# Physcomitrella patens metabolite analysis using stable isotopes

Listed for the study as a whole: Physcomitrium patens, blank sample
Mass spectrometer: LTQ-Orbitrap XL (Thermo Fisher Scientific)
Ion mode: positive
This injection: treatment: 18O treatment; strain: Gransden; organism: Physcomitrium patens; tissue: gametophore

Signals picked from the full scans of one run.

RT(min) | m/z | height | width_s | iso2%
51.09 | 545.384 | 2.9e4 | 14 | -
51.09 | 738.480 | 2.8e4 | 14 | -
51.09 | 344.316 | 2.6e4 | 17 | -
51.14 | 958.648 | 1.4e5 | 70 | 17
51.14 | 742.547 | 1.2e5 | 34 | 11
51.14 | 806.578 | 1.9e4 | 43 | -
51.37 | 391.285 | 9.2e4 | 25 | -
51.37 | 336.326 | 3.4e4 | 25 | -
51.37 | 643.588 | 2.7e4 | 88 | -
51.37 | 702.537 | 2.5e4 | 54 | -
51.47 | 770.579 | 1.5e5 | 42 | 11
51.47 | 750.479 | 3.2e4 | 20 | -
51.47 | 752.496 | 2.2e4 | 14 | -
51.51 | 902.818 | 9.8e4 | 84 | 20
51.51 | 938.287 | 5.4e4 | 67 | 61
51.51 | 747.523 | 4.8e4 | 76 | 11
51.51 | 682.488 | 4.8e4 | 70 | -
51.51 | 658.511 | 4.4e4 | 31 | 21
51.51 | 554.177 | 3.9e4 | 157 | -
51.51 | 688.573 | 2.7e4 | 118 | -
51.51 | 685.436 | 2.7e4 | 62 | 12
51.51 | 666.604 | 2.5e4 | 93 | -
51.51 | 728.523 | 2.4e4 | 104 | -
51.51 | 1343.932 | 2.2e4 | 47 | -
51.51 | 1221.347 | 2.2e4 | 76 | -
51.51 | 584.474 | 2.1e4 | 22 | -
51.51 | 860.589 | 1.8e4 | 22 | 45
51.56 | 701.408 | 1.9e4 | 79 | -
51.60 | 610.185 | 4.4e4 | 65 | -
51.65 | 280.264 | 4.1e4 | 17 | -
51.65 | 840.563 | 3.2e4 | 22 | -
51.75 | 614.485 | 4.3e4 | 48 | -
51.79 | 799.534 | 3.4e4 | 36 | 13
51.79 | 611.184 | 1.7e4 | 59 | -
51.84 | 763.518 | 1.0e5 | 59 | -
51.84 | 1072.309 | 9.3e4 | 87 | 77
51.84 | 750.523 | 5.8e4 | 70 | 13
51.84 | 482.406 | 4.6e4 | 36 | -
51.84 | 1356.945 | 3.3e4 | 22 | 48
51.84 | 1087.325 | 3.1e4 | 56 | -
51.84 | 808.594 | 2.7e4 | 25 | -
51.84 | 1342.929 | 2.3e4 | 47 | -
51.84 | 1220.347 | 2.1e4 | 84 | -
51.84 | 1222.346 | 2.0e4 | 87 | -
51.88 | 815.508 | 2.7e4 | 31 | -
51.88 | 540.448 | 2.0e4 | 53 | -
51.88 | 774.534 | 1.9e4 | 53 | -
51.88 | 780.527 | 1.9e4 | 14 | -
51.88 | 353.121 | 1.8e4 | 17 | -
51.88 | 998.290 | 1.8e4 | 84 | -
51.98 | 615.499 | 1.6e5 | 28 | -
51.98 | 570.458 | 6.3e4 | 45 | -
51.98 | 777.552 | 5.1e4 | 28 | 8
51.98 | 984.663 | 5.0e4 | 50 | -
51.98 | 764.537 | 4.9e4 | 75 | -
51.98 | 438.379 | 3.6e4 | 31 | -
51.98 | 736.544 | 3.3e4 | 84 | -
51.98 | 628.196 | 3.0e4 | 99 | -
51.98 | 718.424 | 2.8e4 | 96 | -
51.98 | 1088.323 | 2.5e4 | 61 | -
51.98 | 627.379 | 2.5e4 | 93 | -
51.98 | 644.405 | 2.2e4 | 93 | -
51.98 | 961.587 | 1.8e4 | 22 | -
51.98 | 1223.346 | 1.7e4 | 76 | -
52.02 | 336.327 | 9.3e4 | 17 | -
52.12 | 642.531 | 3.3e4 | 36 | 8
52.17 | 526.432 | 5.1e4 | 50 | -
52.17 | 1086.325 | 2.8e4 | 84 | -
52.17 | 1076.306 | 2.3e4 | 87 | -
52.17 | 394.353 | 1.9e4 | 22 | -
52.21 | 776.495 | 2.1e4 | 14 | -
52.21 | 790.547 | 1.9e4 | 14 | -
52.26 | 702.214 | 7.5e4 | 22 | -
52.26 | 850.252 | 3.7e4 | 64 | -
52.26 | 847.604 | 3.4e4 | 11 | -
52.26 | 704.211 | 2.1e4 | 25 | -
52.39 | 680.491 | 8.9e4 | 18 | -
52.39 | 702.225 | 5.3e4 | 10 | 31
52.39 | 554.185 | 1.9e4 | 10 | -
52.39 | 924.281 | 1.8e4 | 20 | -
52.43 | 865.537 | 1.6e5 | 10 | 10
52.43 | 827.580 | 1.5e5 | 10 | 15
52.43 | 361.280 | 1.2e5 | 10 | -
52.43 | 694.507 | 1.2e5 | 10 | 11
52.43 | 1072.325 | 6.3e4 | 10 | -
52.43 | 911.650 | 5.1e4 | 10 | -
52.43 | 763.530 | 4.2e4 | 10 | -
52.43 | 847.616 | 3.9e4 | 10 | -
52.43 | 750.534 | 3.2e4 | 10 | 15
52.43 | 810.573 | 2.7e4 | 10 | -
52.43 | 764.549 | 2.4e4 | 10 | -
52.43 | 1121.860 | 2.2e4 | 10 | 32
52.43 | 628.205 | 1.9e4 | 10 | -
52.43 | 736.555 | 1.8e4 | 10 | 18
52.43 | 607.316 | 1.7e4 | 17 | -
52.47 | 1269.759 | 8.4e4 | 10 | 87
52.47 | 708.523 | 6.5e4 | 10 | 12
52.51 | 1213.589 | 5.0e4 | 14 | -
52.55 | 928.659 | 4.1e4 | 31 | -
52.55 | 912.648 | 3.1e4 | 22 | -
52.55 | 850.260 | 2.9e4 | 25 | -
52.55 | 647.510 | 1.8e4 | 22 | -
52.59 | 611.304 | 8.9e4 | 12 | -
52.85 | 562.319 | 2.4e4 | 11 | -
52.90 | 644.407 | 1.7e4 | 63 | -
53.00 | 794.581 | 7.4e4 | 20 | 9
53.00 | 1072.318 | 7.4e4 | 244 | -
53.00 | 1075.312 | 4.0e4 | 106 | -
53.00 | 1011.606 | 3.8e4 | 20 | 19
53.00 | 770.581 | 2.1e4 | 23 | -
53.00 | 656.513 | 2.0e4 | 17 | 61
53.00 | 1221.352 | 2.0e4 | 58 | -
53.00 | 1020.667 | 1.8e4 | 17 | 22
53.09 | 702.482 | 2.1e4 | 17 | -
53.14 | 352.323 | 3.4e4 | 23 | -
53.29 | 371.103 | 1.1e5 | 15 | 15
53.29 | 568.194 | 4.7e4 | 18 | 27
53.29 | 537.152 | 3.8e4 | 15 | 19
53.29 | 575.108 | 3.1e4 | 15 | 26
53.29 | 519.141 | 2.7e4 | 11 | 18
53.29 | 822.613 | 2.4e4 | 35 | -
53.29 | 223.065 | 2.3e4 | 11 | -
53.29 | 488.358 | 1.9e4 | 23 | -
53.29 | 672.529 | 1.7e4 | 62 | -
53.33 | 816.566 | 7.1e4 | 23 | 16
53.33 | 772.597 | 7.1e4 | 38 | 8
53.33 | 903.824 | 6.2e4 | 64 | -
53.33 | 908.635 | 2.7e4 | 29 | 16
53.33 | 1234.368 | 2.1e4 | 97 | -
53.33 | 777.552 | 1.8e4 | 41 | -
53.38 | 982.651 | 6.9e4 | 23 | 21
53.43 | 628.502 | 2.1e4 | 56 | -
53.48 | 987.606 | 1.7e4 | 23 | -
53.48 | 876.805 | 1.7e4 | 64 | -
53.53 | 902.821 | 1.0e5 | 64 | -
53.53 | 700.466 | 5.5e4 | 15 | 14
53.53 | 705.421 | 2.7e4 | 15 | -
53.53 | 904.827 | 2.0e4 | 64 | -
53.53 | 683.439 | 2.0e4 | 15 | -
53.53 | 714.481 | 1.9e4 | 15 | -
53.68 | 518.342 | 1.5e5 | 44 | 4
53.68 | 532.357 | 7.1e4 | 44 | 4
53.68 | 820.596 | 6.8e4 | 24 | 9
53.68 | 1074.317 | 6.7e4 | 244 | -
53.68 | 504.326 | 4.0e4 | 44 | 6
53.68 | 637.305 | 3.2e4 | 18 | 46
53.68 | 540.452 | 2.6e4 | 69 | -
53.68 | 1309.388 | 2.6e4 | 94 | 65
53.68 | 545.404 | 2.5e4 | 12 | -
53.68 | 589.431 | 2.4e4 | 15 | -
53.68 | 768.566 | 2.4e4 | 27 | -
53.68 | 1235.368 | 2.3e4 | 97 | -
53.68 | 588.384 | 2.2e4 | 44 | 10
53.68 | 574.368 | 1.9e4 | 47 | -
53.68 | 1105.672 | 1.9e4 | 58 | -
53.68 | 825.551 | 1.9e4 | 21 | -
53.68 | 1161.349 | 1.8e4 | 77 | -
53.68 | 587.363 | 1.8e4 | 47 | -
53.68 | 1012.310 | 1.7e4 | 97 | -
53.92 | 496.426 | 2.4e4 | 66 | -
53.97 | 599.414 | 3.2e4 | 48 | 94
54.02 | 771.506 | 1.1e5 | 30 | 13
54.02 | 587.471 | 6.3e4 | 32 | 8
54.02 | 787.481 | 4.3e4 | 30 | 12
54.02 | 836.594 | 3.0e4 | 35 | 17
54.02 | 749.525 | 1.8e4 | 32 | -
54.07 | 603.420 | 2.1e4 | 21 | 51
54.12 | 780.567 | 9.8e4 | 32 | 12
54.12 | 608.297 | 6.1e4 | 15 | -
54.12 | 794.583 | 5.2e4 | 39 | 12
54.17 | 610.305 | 2.7e4 | 24 | -
54.17 | 850.610 | 1.8e4 | 32 | -
54.27 | 584.477 | 2.7e4 | 65 | -
54.47 | 982.661 | 1.4e5 | 27 | 24
54.47 | 1052.704 | 2.2e4 | 24 | 24
54.47 | 996.677 | 2.2e4 | 27 | 27
54.47 | 987.617 | 2.0e4 | 30 | 24
54.52 | 641.524 | 2.4e4 | 24 | -
54.62 | 593.524 | 6.3e4 | 46 | 8
54.62 | 755.579 | 5.5e4 | 46 | -
54.62 | 313.279 | 2.7e4 | 43 | -
54.62 | 1001.704 | 2.2e4 | 46 | 23
54.67 | 955.591 | 6.9e4 | 43 | 14
54.67 | 1018.720 | 5.5e4 | 46 | 18
54.67 | 926.599 | 4.1e4 | 16 | 20
54.78 | 1004.704 | 8.7e4 | 46 | 17
54.78 | 917.634 | 2.8e4 | 43 | -
54.78 | 756.582 | 2.5e4 | 43 | -
54.83 | 948.677 | 9.1e4 | 49 | 18
54.88 | 939.616 | 9.6e4 | 55 | 15
55.04 | 792.575 | 2.4e4 | 22 | 13
55.24 | 848.638 | 2.4e4 | 40 | 16
55.29 | 841.536 | 7.6e4 | 40 | 4
55.29 | 337.279 | 4.0e4 | 37 | -
55.29 | 887.649 | 2.2e4 | 34 | 18
55.35 | 282.284 | 1.1e5 | 18 | -
55.35 | 641.524 | 9.4e4 | 34 | 9
55.35 | 890.649 | 7.5e4 | 34 | 14
55.35 | 904.665 | 4.8e4 | 31 | 16
55.35 | 803.579 | 3.9e4 | 34 | 15
